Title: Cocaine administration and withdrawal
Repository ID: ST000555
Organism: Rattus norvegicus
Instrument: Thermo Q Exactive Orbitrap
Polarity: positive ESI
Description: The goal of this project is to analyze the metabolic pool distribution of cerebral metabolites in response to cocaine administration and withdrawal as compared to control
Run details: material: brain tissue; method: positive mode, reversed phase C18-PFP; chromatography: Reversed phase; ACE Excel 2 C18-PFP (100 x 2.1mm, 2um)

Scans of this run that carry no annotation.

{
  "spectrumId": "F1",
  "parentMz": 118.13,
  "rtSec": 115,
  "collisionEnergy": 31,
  "mz_array": [72.11],
  "intensity_array": [999]
}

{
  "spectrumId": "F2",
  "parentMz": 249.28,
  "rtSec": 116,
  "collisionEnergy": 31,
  "mz_array": [137.11,178.18,249.22,113.08,85.13,122.10,221.27,95.11,81.07,138.22,179.19,176.12,109.23,121.12,193.24,72.13,204.06,148.15],
  "intensity_array": [999,383,234,218,175,171,168,164,109,89,83,60,51,50,44,42,42,35]
}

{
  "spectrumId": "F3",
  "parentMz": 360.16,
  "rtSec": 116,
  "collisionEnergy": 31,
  "mz_array": [198.11,180.08,124.05],
  "intensity_array": [999,47,39]
}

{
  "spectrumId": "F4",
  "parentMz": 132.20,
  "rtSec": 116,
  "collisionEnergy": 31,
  "mz_array": [86.14],
  "intensity_array": [999]
}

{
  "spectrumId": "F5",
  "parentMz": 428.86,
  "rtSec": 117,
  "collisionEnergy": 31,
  "mz_array": [347.72],
  "intensity_array": [999]
}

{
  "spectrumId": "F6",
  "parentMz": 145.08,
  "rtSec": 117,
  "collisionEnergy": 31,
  "mz_array": [85.13,127.06,86.10,103.21,99.17],
  "intensity_array": [999,494,63,47,41]
}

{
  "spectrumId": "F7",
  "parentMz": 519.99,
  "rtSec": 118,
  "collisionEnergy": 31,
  "mz_array": [196.16,357.93],
  "intensity_array": [999,255]
}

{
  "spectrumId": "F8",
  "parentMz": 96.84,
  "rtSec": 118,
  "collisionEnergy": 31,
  "mz_array": [69.16,79.14,97.22,55.11,56.19,67.05],
  "intensity_array": [999,847,238,221,82,48]
}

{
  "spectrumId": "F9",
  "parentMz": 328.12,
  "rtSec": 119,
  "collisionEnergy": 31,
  "mz_array": [310.14],
  "intensity_array": [999]
}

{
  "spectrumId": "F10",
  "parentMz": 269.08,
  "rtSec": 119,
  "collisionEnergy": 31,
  "mz_array": [252.00,223.14,206.04,253.13],
  "intensity_array": [999,269,134,39]
}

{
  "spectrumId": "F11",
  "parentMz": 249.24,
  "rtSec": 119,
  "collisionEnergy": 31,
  "mz_array": [137.14,178.15,249.21,113.16,85.16,221.25,95.20,122.12,81.08,179.24,138.23,121.10,176.19,109.13,148.18,193.31,72.14],
  "intensity_array": [999,357,306,220,204,173,161,152,134,106,101,70,56,53,44,37,35]
}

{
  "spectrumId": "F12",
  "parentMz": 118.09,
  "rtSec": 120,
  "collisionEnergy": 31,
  "mz_array": [72.14],
  "intensity_array": [999]
}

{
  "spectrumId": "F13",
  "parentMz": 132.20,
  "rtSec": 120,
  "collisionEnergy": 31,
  "mz_array": [86.23],
  "intensity_array": [999]
}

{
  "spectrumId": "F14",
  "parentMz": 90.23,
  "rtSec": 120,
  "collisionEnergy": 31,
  "mz_array": [72.07,62.02,61.16,73.18],
  "intensity_array": [999,532,113,75]
}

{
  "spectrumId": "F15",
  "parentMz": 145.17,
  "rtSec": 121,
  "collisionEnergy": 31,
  "mz_array": [85.12,127.03,86.18,103.19,99.09],
  "intensity_array": [999,500,61,44,32]
}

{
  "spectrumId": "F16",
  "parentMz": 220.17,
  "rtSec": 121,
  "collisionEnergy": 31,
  "mz_array": [202.10,90.07,184.16,116.13,174.13],
  "intensity_array": [999,370,245,43,40]
}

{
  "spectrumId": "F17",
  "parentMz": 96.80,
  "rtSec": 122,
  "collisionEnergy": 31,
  "mz_array": [69.00,79.20,97.09,55.23,80.27],
  "intensity_array": [999,513,217,178,88]
}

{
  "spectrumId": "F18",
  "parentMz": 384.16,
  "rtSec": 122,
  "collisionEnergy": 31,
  "mz_array": [252.14,253.10],
  "intensity_array": [999,49]
}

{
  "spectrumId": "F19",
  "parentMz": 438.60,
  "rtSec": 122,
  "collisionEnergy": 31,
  "mz_array": [421.12,420.19,276.15,196.13,337.33,423.41,409.83,223.19,422.04,429.43,397.25,419.33,380.13,307.40,393.30,411.15,430.31,401.43],
  "intensity_array": [999,851,754,679,609,547,536,488,456,435,392,385,347,297,259,257,253,243]
}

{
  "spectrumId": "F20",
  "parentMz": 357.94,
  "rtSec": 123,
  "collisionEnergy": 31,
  "mz_array": [196.18,340.19,341.31,339.59,154.10,268.99,272.28,274.31,297.20,313.20,311.22,331.14,349.66,335.79,137.22],
  "intensity_array": [999,330,224,185,54,53,45,39,38,38,34,33,33,30,30]
}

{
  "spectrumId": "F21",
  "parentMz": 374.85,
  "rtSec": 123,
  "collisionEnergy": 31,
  "mz_array": [358.03,340.07,356.95,314.49],
  "intensity_array": [999,687,294,36]
}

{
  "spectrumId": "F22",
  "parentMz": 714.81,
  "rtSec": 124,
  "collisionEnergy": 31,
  "mz_array": [357.91,630.67,670.36,698.60,696.25,694.95,697.39,671.17,455.42,682.24,435.23,660.71,638.09,535.38,631.43,405.22,270.36,584.98],
  "intensity_array": [999,654,332,281,206,191,171,124,123,121,103,103,95,93,92,87,81,80]
}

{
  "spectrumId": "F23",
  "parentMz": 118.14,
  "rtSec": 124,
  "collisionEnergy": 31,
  "mz_array": [72.13],
  "intensity_array": [999]
}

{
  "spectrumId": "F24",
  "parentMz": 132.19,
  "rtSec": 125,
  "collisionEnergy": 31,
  "mz_array": [86.12],
  "intensity_array": [999]
}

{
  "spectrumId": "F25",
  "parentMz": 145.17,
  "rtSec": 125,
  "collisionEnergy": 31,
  "mz_array": [85.14,127.06,86.10,103.17,99.10],
  "intensity_array": [999,495,61,42,30]
}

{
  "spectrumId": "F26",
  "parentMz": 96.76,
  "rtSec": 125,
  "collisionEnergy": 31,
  "mz_array": [69.13,79.07,55.02,66.86,68.21,81.11],
  "intensity_array": [999,422,224,111,39,38]
}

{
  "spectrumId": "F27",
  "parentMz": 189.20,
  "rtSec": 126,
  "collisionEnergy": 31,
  "mz_array": [143.12,170.99,132.13],
  "intensity_array": [999,588,219]
}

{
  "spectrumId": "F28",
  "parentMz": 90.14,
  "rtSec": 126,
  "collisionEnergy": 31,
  "mz_array": [72.04,61.97,61.27,73.09],
  "intensity_array": [999,384,78,45]
}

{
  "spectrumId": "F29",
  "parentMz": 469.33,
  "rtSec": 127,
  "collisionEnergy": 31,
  "mz_array": [185.03,157.26,451.54,423.66,256.22,186.02,450.14,419.40,337.83,454.02,450.84,448.66,439.99,156.52,158.22,459.43,447.83,460.43],
  "intensity_array": [999,654,316,131,114,96,89,82,77,76,73,70,59,57,56,54,49,49]
}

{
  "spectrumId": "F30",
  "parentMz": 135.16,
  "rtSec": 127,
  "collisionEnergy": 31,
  "mz_array": [89.15,107.12],
  "intensity_array": [999,31]
}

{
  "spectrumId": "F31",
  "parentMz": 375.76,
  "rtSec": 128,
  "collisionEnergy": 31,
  "mz_array": [157.14,185.04,235.07,207.09,334.92,336.24,358.11,252.73,280.35,357.15,271.23,185.99,156.12,364.95,361.43,330.54,340.23,236.21],
  "intensity_array": [999,740,396,337,278,251,251,230,197,177,131,128,109,108,108,99,88,81]
}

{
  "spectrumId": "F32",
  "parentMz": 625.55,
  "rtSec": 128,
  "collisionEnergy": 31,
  "mz_array": [564.06,503.49,607.45,579.64,572.56,563.33,540.26,419.08,601.26,609.76,532.21,613.49,604.71,571.79,504.51,256.13,608.36,391.21],
  "intensity_array": [999,569,229,131,128,126,121,112,96,91,90,85,84,82,76,62,60,57]
}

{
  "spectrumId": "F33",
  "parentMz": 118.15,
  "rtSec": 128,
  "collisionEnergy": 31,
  "mz_array": [72.11],
  "intensity_array": [999]
}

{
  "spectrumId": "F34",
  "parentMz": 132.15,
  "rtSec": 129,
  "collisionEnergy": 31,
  "mz_array": [86.12],
  "intensity_array": [999]
}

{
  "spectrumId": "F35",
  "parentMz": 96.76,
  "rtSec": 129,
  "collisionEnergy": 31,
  "mz_array": [79.16,69.11,68.22,67.07,78.06,55.29],
  "intensity_array": [999,933,124,77,63,38]
}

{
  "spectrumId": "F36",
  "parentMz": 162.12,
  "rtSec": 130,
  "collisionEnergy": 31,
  "mz_array": [144.04,145.12,162.11,143.19,129.97,116.09,105.14,134.23,129.25,132.13,131.31,117.10,101.63,115.16,119.12,135.22,112.94,120.25],
  "intensity_array": [999,854,741,480,472,319,293,282,279,242,209,206,191,182,174,128,110,102]
}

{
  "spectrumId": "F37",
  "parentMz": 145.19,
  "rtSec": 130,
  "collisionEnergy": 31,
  "mz_array": [85.11,127.06,86.09,103.11,99.16],
  "intensity_array": [999,470,64,44,34]
}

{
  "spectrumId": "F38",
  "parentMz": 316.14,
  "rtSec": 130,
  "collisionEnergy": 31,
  "mz_array": [270.14,271.12],
  "intensity_array": [999,146]
}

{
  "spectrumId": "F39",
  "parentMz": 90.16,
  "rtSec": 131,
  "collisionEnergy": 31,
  "mz_array": [72.08,61.94,73.09,60.69,90.12],
  "intensity_array": [999,694,67,49,40]
}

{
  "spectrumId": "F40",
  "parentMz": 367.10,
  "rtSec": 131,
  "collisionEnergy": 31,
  "mz_array": [349.10,229.15,331.13,271.07],
  "intensity_array": [999,107,103,40]
}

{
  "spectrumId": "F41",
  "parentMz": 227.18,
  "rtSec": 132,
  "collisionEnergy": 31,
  "mz_array": [209.15,100.16,129.16],
  "intensity_array": [999,55,55]
}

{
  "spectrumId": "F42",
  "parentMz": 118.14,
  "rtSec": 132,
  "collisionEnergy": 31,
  "mz_array": [72.10],
  "intensity_array": [999]
}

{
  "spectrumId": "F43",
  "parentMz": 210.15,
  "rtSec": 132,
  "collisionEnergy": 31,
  "mz_array": [192.13,193.13,191.10],
  "intensity_array": [999,467,264]
}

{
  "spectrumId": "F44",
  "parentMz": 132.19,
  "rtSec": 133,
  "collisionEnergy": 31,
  "mz_array": [86.23],
  "intensity_array": [999]
}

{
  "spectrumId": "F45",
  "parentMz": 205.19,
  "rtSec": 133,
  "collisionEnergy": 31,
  "mz_array": [188.17],
  "intensity_array": [999]
}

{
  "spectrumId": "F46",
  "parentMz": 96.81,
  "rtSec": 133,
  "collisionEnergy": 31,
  "mz_array": [79.32,55.09,69.08],
  "intensity_array": [999,217,119]
}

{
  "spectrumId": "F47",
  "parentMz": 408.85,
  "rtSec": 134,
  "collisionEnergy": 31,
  "mz_array": [205.24,188.12],
  "intensity_array": [999,237]
}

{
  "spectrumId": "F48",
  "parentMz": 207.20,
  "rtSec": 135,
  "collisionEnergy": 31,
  "mz_array": [189.08,190.10],
  "intensity_array": [999,241]
}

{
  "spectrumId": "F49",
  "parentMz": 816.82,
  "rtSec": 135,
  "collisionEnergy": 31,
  "mz_array": [789.46,799.07,797.10,774.81,798.09,790.13,706.21,771.56,800.09,764.20,588.40,767.16,806.44,707.52,775.58,704.18,595.43,795.12],
  "intensity_array": [999,778,523,430,429,339,310,304,277,277,269,263,247,244,240,234,228,218]
}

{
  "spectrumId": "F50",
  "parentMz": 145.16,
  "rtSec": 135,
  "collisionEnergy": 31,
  "mz_array": [118.16,85.11,127.06,86.08,103.19,99.11],
  "intensity_array": [999,789,419,54,43,31]
}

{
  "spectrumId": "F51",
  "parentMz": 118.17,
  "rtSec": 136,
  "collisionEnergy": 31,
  "mz_array": [72.12],
  "intensity_array": [999]
}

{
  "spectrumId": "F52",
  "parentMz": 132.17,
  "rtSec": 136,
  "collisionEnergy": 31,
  "mz_array": [86.16],
  "intensity_array": [999]
}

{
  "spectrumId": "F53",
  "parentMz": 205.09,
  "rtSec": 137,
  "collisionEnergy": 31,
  "mz_array": [188.18],
  "intensity_array": [999]
}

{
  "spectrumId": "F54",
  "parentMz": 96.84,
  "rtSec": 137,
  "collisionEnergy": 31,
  "mz_array": [69.11,79.10,55.03,78.06,57.29,81.99],
  "intensity_array": [999,796,404,86,62,32]
}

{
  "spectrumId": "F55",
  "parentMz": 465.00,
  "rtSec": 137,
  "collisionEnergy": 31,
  "mz_array": [444.23,452.99,189.09,438.24,446.25,161.16,409.36,395.96,395.27,286.14,317.25,400.40,447.33],
  "intensity_array": [999,340,112,68,68,65,53,46,42,34,32,30,30]
}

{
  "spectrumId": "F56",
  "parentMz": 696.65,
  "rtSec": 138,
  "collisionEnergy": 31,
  "mz_array": [545.03,687.60,630.84,640.07,602.69,674.49,622.20,678.66,631.56,665.62,536.08,446.26,317.33,575.35,572.29,679.41,671.27,428.36],
  "intensity_array": [999,968,474,446,391,372,349,325,298,195,195,192,191,154,136,111,97,95]
}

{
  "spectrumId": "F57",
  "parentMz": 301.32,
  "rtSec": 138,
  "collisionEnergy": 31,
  "mz_array": [244.22,201.13,145.12,220.23,160.24,245.20,159.14,203.16,202.20,101.17,229.23,230.23,242.19,146.13,216.21,218.27,241.15,221.30],
  "intensity_array": [999,539,427,259,205,175,156,142,89,89,85,83,56,42,41,37,36,35]
}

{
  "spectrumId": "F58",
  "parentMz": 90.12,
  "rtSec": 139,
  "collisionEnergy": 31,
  "mz_array": [72.04,61.76,73.19,60.17],
  "intensity_array": [999,662,78,46]
}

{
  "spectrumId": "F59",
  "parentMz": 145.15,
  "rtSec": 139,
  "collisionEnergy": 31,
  "mz_array": [85.10,127.05,86.17,103.11,99.09],
  "intensity_array": [999,466,61,44,39]
}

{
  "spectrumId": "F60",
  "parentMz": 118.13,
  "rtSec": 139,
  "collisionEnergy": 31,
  "mz_array": [72.14],
  "intensity_array": [999]
}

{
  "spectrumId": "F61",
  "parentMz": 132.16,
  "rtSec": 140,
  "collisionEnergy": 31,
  "mz_array": [86.13],
  "intensity_array": [999]
}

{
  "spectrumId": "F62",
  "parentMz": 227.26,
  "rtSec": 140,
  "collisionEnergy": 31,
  "mz_array": [209.17,100.13,210.18],
  "intensity_array": [999,68,52]
}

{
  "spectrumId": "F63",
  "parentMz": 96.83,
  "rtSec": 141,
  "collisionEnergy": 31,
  "mz_array": [79.17,69.15,55.25,68.32,97.15,70.04],
  "intensity_array": [999,563,161,106,52,47]
}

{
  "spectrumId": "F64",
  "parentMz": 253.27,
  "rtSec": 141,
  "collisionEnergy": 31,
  "mz_array": [225.27,226.26],
  "intensity_array": [999,92]
}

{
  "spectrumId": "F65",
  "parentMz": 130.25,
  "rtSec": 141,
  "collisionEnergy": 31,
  "mz_array": [74.13,130.18,57.14,84.15,112.16,75.24],
  "intensity_array": [999,435,180,51,42,31]
}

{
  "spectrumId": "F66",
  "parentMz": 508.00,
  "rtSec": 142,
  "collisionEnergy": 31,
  "mz_array": [495.85,464.85,484.56,489.82,446.30,415.17,466.02,450.74,317.21,288.19,225.16,402.00,451.42,415.92,431.16,406.31,441.86,455.76],
  "intensity_array": [999,496,143,139,127,122,112,94,71,61,61,60,50,41,40,36,32,31]
}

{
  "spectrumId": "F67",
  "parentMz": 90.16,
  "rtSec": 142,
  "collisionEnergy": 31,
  "mz_array": [72.06,62.09,61.24,73.04,59.07,90.18],
  "intensity_array": [999,411,199,80,51,32]
}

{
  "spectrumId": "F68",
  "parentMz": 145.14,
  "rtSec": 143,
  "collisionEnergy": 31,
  "mz_array": [85.11,127.03,86.19,103.10,99.09],
  "intensity_array": [999,494,56,43,41]
}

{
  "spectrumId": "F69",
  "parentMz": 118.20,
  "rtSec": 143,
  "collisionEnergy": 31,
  "mz_array": [72.10],
  "intensity_array": [999]
}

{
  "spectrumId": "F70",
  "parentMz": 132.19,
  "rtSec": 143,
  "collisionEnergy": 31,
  "mz_array": [86.14],
  "intensity_array": [999]
}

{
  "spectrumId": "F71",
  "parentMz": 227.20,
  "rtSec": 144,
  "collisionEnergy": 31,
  "mz_array": [209.20,100.15,210.21],
  "intensity_array": [999,58,37]
}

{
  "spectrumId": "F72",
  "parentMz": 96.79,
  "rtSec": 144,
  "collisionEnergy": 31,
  "mz_array": [69.08,79.11,55.26,67.36,67.99],
  "intensity_array": [999,682,150,142,74]
}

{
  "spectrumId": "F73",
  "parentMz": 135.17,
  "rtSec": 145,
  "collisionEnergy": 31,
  "mz_array": [89.10],
  "intensity_array": [999]
}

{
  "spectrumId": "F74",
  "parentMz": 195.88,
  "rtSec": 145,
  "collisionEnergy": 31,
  "mz_array": [163.92,178.10,177.17,154.19,151.06],
  "intensity_array": [999,75,51,39,31]
}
